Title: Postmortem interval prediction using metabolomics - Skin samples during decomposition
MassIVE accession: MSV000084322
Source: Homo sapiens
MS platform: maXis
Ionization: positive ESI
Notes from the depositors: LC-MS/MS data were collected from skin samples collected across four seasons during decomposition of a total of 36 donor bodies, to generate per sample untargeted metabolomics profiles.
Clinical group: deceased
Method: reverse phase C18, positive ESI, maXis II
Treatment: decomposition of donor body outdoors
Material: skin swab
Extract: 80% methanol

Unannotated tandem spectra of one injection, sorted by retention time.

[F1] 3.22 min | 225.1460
225.1447,999 207.1417,201 125.0538,166 209.1513,148 209.1154,110 183.1341,90 210.1500,85 153.0958,83 125.0947,73 93.0677,72 119.0849,72 109.1013,71 87.0467,65 107.0881,64 197.1590,64 123.0693,63 163.1012,56 179.0513,56

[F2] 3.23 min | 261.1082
261.1063,999 224.1378,194 161.1415,185 226.1469,183 225.1485,169 203.0807,158 243.1608,116 201.0996,113 189.1333,91 192.0197,50 245.1362,33

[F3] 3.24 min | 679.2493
365.1344,999 337.1058,352 366.1363,351 338.0989,87 339.1139,70 367.1422,40 143.0563,39 161.0827,35 365.0293,33 351.2219,33 397.2177,33 299.0932,31 500.2692,31 363.1471,30 181.0467,28 211.0653,27 379.1408,27 364.1205,27

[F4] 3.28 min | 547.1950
337.1058,999 181.0497,661 338.1155,299 343.1079,190 233.0878,152 185.0797,129 182.0537,94 155.0722,67 233.0397,59 344.1055,59 337.1928,58 167.1018,56 335.1368,55 339.1053,55 545.2545,55 385.0810,54 335.1885,53 199.0491,49

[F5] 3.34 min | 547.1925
337.1033,999 338.1098,173 233.0805,151 337.0392,67 337.0052,33 283.1063,28 337.1712,26 339.1578,22 339.0768,20

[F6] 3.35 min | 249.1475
164.1008,999 107.0923,865 190.0310,707 191.1023,662 188.0757,640 185.1350,595 149.1000,584 195.0721,573 186.0358,494 243.0200,494 115.0746,483 101.1012,449 203.1477,449 93.1187,415 213.1250,393 139.1074,314 108.8843,303 177.1186,168

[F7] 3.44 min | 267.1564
267.1544,999 149.0675,181 232.1107,176 151.1418,174 249.1853,158 152.1064,140 209.1127,137 168.1078,131 118.9276,119 111.0697,112 151.0796,112 181.1368,108 215.0195,101 193.0766,96 195.1391,96 233.1845,89 210.0627,73 185.0218,41

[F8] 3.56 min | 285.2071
167.1410,999 241.0694,815 267.1736,669 107.0870,640 150.0683,640 186.9775,640 209.1544,601 203.0594,562 224.1422,562 236.0837,562 249.1514,562 125.0999,533 93.0720,524 209.1976,514 157.1045,465 209.1147,465 217.1037,436 181.1651,417

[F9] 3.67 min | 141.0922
95.0854,999 141.0941,811 123.0843,334 95.0626,250 99.0474,110 104.9071,58

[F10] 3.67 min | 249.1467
249.1435,999 166.1080,251 215.0318,238 233.1576,165 239.0599,158 247.1701,110 214.8550,38

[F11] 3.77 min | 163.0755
163.0784,999 105.0372,405 105.0144,107 160.0701,101

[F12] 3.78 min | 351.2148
351.2120,999 349.2016,426 349.1580,165 165.0853,121 211.1137,112 173.0827,95 231.1423,93 241.0691,89 224.1109,87 188.0863,84 149.0621,83 166.1091,80 335.1838,77 249.1433,71 334.2943,71 114.0510,69 175.0332,69 333.2696,64

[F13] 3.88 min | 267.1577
249.1528,999 91.0511,483 265.2570,442 199.0639,434 223.0582,426 265.1327,418 149.0569,409 229.0718,409 249.1252,409 96.0894,393 265.0691,377 207.1809,369 250.1616,369 249.0848,352 248.1299,336 105.0228,287 185.1360,254 244.0996,188

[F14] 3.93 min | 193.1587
193.1614,999 135.1106,586 175.1352,490 93.0746,362 135.0908,221 176.1508,221 177.0910,200 121.1012,182 123.0751,159 107.0690,155 97.1042,153 175.0418,150 133.1036,138 119.0805,129 107.0551,126 166.9083,120

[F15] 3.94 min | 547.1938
337.1040,999 338.1103,275 233.0768,195 338.0683,120 261.1234,115 307.1937,93 315.1122,75 317.2023,74 339.1099,74 233.1203,72 179.0717,67 307.1183,67 471.1497,67 249.0471,65 528.9721,65 234.0686,63 489.3051,62 155.0832,60

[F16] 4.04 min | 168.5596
105.0330,999 105.0124,290 127.1182,199 109.0299,169

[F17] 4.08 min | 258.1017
164.0782,999 163.0579,676 197.0170,603 105.0263,458 117.0770,276 215.0091,265 165.0903,261 193.0136,261 164.0406,240 160.9920,214 168.0728,200 97.1039,196 163.0323,189 224.1346,189 199.1305,164 240.1305,160 255.0572,160 256.2565,156

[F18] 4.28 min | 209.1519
149.0618,999 133.1061,273 135.0767,211 144.9971,211 139.0391,191 151.1140,160 148.9403,152 123.0359,148 111.0835,133 78.9366,117 106.9203,70 137.9153,70

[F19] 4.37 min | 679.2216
365.1351,999 337.1064,336 366.1375,116 337.0504,112 338.1060,83 131.0782,42 367.1534,38 164.0829,34 237.1531,34 335.2161,32 228.1663,31 339.1561,28 365.0155,28 95.0834,27 410.2323,27 133.1008,26 484.0716,26 175.1081,25

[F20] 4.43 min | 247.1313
100.9831,999 178.0750,886 235.1402,661 135.1189,464 231.1436,394 86.8895,267 200.0676,253

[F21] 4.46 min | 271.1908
149.0539,999 173.1368,496 163.0282,459 105.0338,440 169.0842,427 235.2076,320 211.0272,314 99.0831,302 170.1672,302 177.0223,277 254.1836,258 254.1570,220 119.0364,195 159.1051,176 195.9518,113 229.1254,113 100.0477,69

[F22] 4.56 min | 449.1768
449.1770,999 447.2553,175 229.0628,153 292.1371,137 267.1570,124 429.2359,121 205.0532,114 263.0696,104 321.0961,104 233.0959,103 293.1623,103 283.1677,101 139.0435,98 83.0870,92 318.1984,92 327.1369,92 397.0801,92 205.0776,89

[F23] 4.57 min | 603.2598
365.1349,999 261.1056,375 366.1261,243 291.1466,103 337.0853,103 409.0952,80 363.1274,73 123.0464,67 262.1150,67 541.1973,65 315.1227,64 344.1715,60 243.1438,59 435.0927,59 197.0059,57 438.0900,57 253.1038,56 301.0715,56

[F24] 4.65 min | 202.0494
202.0499,999 172.0291,157 159.1462,109 145.0510,87 185.1060,87

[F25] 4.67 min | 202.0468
202.0503,999 202.0139,185 201.0725,114 201.1658,111 201.9788,80

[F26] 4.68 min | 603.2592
365.1339,999 261.1090,287 366.1425,140 337.0966,76 366.1092,70 413.1891,59 435.0820,59 127.0758,55 81.0363,54 217.0756,53 546.2316,53 261.0394,52 242.2060,51 243.0920,51 262.1068,51 354.1419,49 391.2124,48 409.0691,47

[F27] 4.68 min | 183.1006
165.0944,999 147.0776,727 110.1070,551 95.0471,479 99.0426,471 159.9568,392 93.0695,375 97.9655,344 125.0215,312 159.9844,152

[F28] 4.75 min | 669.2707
669.2723,999 609.2456,231 337.1129,136 549.2360,134 549.1686,122 429.1656,111 353.0973,105 169.0982,92 550.2434,89 353.0709,86 609.1778,74 227.1487,69 609.1210,66 666.3833,65 94.0746,62 489.1981,62 529.2575,59 152.0670,55

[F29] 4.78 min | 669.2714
669.2659,999 353.1077,197 609.2465,191 355.0984,187 489.2021,184 183.1056,176 169.1061,165 254.2260,124 610.2523,124 373.1319,120 550.2360,118 315.2454,115 289.1665,114 309.1478,111 179.1073,108 176.1132,105 307.0879,105 177.0877,103

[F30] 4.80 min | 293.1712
293.1696,999 193.0870,304 223.0716,271 235.1247,229 165.1301,205 276.1910,193 273.1906,190 194.0933,184 137.0990,156 291.1524,156 215.0189,153 275.1679,153 257.1378,144 183.0549,135 274.1891,135 85.0504,129 183.0965,126 207.1061,126
